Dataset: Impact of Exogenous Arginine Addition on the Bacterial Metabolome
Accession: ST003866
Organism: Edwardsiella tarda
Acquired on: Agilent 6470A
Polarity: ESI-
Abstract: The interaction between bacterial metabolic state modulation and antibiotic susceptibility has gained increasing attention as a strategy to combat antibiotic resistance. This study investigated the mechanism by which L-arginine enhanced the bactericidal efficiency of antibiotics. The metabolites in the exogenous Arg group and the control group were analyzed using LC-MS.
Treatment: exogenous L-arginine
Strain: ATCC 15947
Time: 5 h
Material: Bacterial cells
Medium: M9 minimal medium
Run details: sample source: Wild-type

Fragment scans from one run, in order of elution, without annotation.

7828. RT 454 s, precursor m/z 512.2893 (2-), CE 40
Peak m/z,Relative
78.958,43
82.333,12
83.245,11
96.202,13
104.952,18
150.203,14
152.995,59
218.963,100
223.570,14
241.266,14
253.216,63
267.232,98
273.350,13
350.938,17
480.729,17
512.291,50
692.995,14
908.389,16

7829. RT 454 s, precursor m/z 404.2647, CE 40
Peak m/z,Relative
100.039,100
131.943,24
172.887,16
176.896,17
183.176,23
200.880,29
218.929,21
218.966,31
224.807,21
240.989,15
254.161,15
268.869,17
284.224,52
304.351,15

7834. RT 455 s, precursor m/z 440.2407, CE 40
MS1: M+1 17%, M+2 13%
Peak m/z,Relative
59.013,57
100.039,36
146.960,21
174.955,32
214.048,14
235.925,27
243.196,100
272.232,36
284.223,63
304.911,18
366.001,13
440.244,50

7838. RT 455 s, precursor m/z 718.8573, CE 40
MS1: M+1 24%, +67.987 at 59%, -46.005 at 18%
Peak m/z,Relative
69.062,9
79.983,8
101.969,11
146.960,40
174.955,100
242.943,30
253.217,12
310.931,29
378.916,23
703.053,11

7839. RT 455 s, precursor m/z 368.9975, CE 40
Peak m/z,Relative
78.958,15
136.931,36
146.959,22
159.922,19
164.926,100
174.955,43
200.784,16
232.914,31
256.994,16
280.984,20
328.987,49
348.992,48
368.996,66

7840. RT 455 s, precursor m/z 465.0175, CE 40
Peak m/z,Relative
78.958,26
110.984,10
167.011,8
196.037,7
199.170,41
200.173,9
267.198,4
267.233,42
268.236,8
295.264,28
296.267,100
297.242,5
297.271,7
396.215,20
397.218,8

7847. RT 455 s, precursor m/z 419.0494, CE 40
Peak m/z,Relative
217.745,86
311.000,56
338.989,100
350.985,60
357.016,87
373.042,79
378.982,90

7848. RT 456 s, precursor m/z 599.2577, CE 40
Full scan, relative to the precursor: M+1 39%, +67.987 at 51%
Peak m/z,Relative
78.958,31
81.105,10
112.984,21
146.938,16
152.995,14
167.011,15
174.955,10
199.017,12
199.170,42
295.263,100
396.216,20
463.286,42
515.058,11
554.481,11

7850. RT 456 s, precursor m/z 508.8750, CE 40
Peak m/z,Relative
59.013,54
97.974,18
112.076,20
142.863,17
146.960,49
170.130,18
174.956,80
196.036,19
243.197,34
284.976,23
296.206,19
304.914,100
429.755,21
440.245,33
503.802,22

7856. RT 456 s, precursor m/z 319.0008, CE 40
Peak m/z,Relative
63.987,16
67.948,16
79.095,16
81.922,14
112.985,100
114.989,50
124.894,19
166.975,15
166.991,18
202.993,17
204.990,19
214.992,20
278.987,62
283.973,18
298.993,57
304.311,16

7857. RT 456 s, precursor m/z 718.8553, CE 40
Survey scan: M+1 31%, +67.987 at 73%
Peak m/z,Relative
63.928,10
146.960,37
174.955,100
188.005,9
217.766,29
217.793,85
242.944,38
271.948,10
310.931,29
348.186,9
356.306,11
378.921,28
431.702,9
519.096,9

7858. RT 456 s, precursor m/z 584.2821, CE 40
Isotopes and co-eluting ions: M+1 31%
Peak m/z,Relative
78.958,49
146.960,23
152.995,61
174.955,47
196.893,23
225.186,100
272.254,16
422.231,43
584.287,50

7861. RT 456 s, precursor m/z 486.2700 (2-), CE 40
Peak m/z,Relative
78.958,100
80.962,16
96.968,8
152.995,7
221.043,10
227.201,6
255.231,6

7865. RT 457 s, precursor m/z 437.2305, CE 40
Peak m/z,Relative
78.957,11
110.984,8
152.995,5
164.926,13
167.010,13
174.956,11
192.185,4
251.203,8
264.880,5
267.032,4
267.234,7
269.211,100
269.239,11
270.214,8
272.996,4
313.008,6
376.986,5
396.984,6
416.986,7
437.229,32

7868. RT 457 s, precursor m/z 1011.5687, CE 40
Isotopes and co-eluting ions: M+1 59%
Peak m/z,Relative
78.958,70
96.968,8
152.995,100
218.230,23
253.217,27
267.233,24
546.285,17
560.297,13
1011.564,33

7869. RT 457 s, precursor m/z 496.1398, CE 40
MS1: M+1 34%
Peak m/z,Relative
53.082,18
78.958,100
152.995,94
178.883,22
179.892,27
196.892,17
199.170,28
253.216,21
267.234,28
282.970,19
299.258,26
314.087,20
344.772,19
348.171,19
372.738,24
496.138,94

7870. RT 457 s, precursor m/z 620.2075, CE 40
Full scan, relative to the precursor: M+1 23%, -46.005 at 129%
Peak m/z,Relative
61.031,10
65.895,9
72.893,8
78.958,81
102.979,10
143.964,9
152.995,43
186.938,43
218.261,100
232.289,10
384.996,12
508.814,10
582.359,13

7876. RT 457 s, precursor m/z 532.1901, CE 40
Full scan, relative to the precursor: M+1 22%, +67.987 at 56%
Peak m/z,Relative
78.958,14
196.037,11
199.148,4
199.170,100
267.232,12
296.267,14
396.215,56
464.204,18
464.285,17

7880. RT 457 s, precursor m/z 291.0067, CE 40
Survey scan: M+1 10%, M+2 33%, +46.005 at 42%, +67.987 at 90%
Peak m/z,Relative
60.073,19
78.958,22
86.986,25
92.994,25
112.984,43
116.994,29
152.994,21
166.992,63
174.955,19
186.999,100
202.993,35
207.005,50
222.999,24
223.020,25
230.987,32
250.993,39
253.219,18
271.002,47

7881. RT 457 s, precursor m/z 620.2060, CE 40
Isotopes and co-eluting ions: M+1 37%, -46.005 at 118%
Peak m/z,Relative
78.958,100
121.028,12
152.995,53
186.938,34
336.261,13
475.375,13

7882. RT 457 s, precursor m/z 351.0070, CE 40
Peak m/z,Relative
117.156,39
178.992,53
247.000,56
264.989,42
290.987,100
302.988,38
310.991,62
330.985,58

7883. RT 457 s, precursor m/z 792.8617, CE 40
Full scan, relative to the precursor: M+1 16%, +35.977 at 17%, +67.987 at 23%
Peak m/z,Relative
112.984,100
135.973,11
144.023,11
183.846,10
219.255,86
248.961,26
303.846,12
316.948,34
384.932,25
496.109,13
732.064,13

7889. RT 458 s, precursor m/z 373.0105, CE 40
Peak m/z,Relative
87.894,23
146.961,53
165.091,24
174.956,86
208.976,35
221.027,44
221.054,75
225.008,33
228.990,59
244.021,20
248.995,40
269.005,24
304.914,81
312.991,33
352.991,41
357.015,100

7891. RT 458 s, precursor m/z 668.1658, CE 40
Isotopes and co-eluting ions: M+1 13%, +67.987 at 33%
Peak m/z,Relative
78.958,24
112.985,43
199.170,100
289.807,11
308.318,12
396.216,40
464.206,39
524.857,12
598.579,11

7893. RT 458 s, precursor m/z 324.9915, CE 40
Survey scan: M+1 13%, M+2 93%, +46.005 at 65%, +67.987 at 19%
Peak m/z,Relative
115.920,26
228.987,30
256.195,29
264.990,55
272.029,27
284.997,41
304.986,81
324.993,100

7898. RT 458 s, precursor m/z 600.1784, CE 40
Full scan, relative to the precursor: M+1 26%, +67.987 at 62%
Peak m/z,Relative
78.958,11
112.984,10
140.012,7
196.038,14
199.169,100
219.751,27
219.778,14
267.234,11
368.919,7
396.215,54
413.691,7
464.204,24
464.277,10

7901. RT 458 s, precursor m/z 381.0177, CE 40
Peak m/z,Relative
78.958,54
152.995,100
174.955,23
340.986,62
360.995,24

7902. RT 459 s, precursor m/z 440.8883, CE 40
Peak m/z,Relative
59.013,76
78.958,28
140.011,10
146.960,8
174.955,11
196.038,18
214.048,10
243.196,100
244.200,7
304.915,9
380.984,4

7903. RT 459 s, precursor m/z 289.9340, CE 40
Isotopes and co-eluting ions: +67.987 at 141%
Peak m/z,Relative
103.919,57
112.985,79
186.998,52
221.947,100
230.118,59
240.989,55
250.001,54
250.993,47

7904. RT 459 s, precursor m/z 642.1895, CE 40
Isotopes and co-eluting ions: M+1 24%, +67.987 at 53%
Peak m/z,Relative
78.958,61
81.096,15
128.956,15
186.938,100
220.179,77
254.926,86
296.937,18
476.034,17
484.465,18
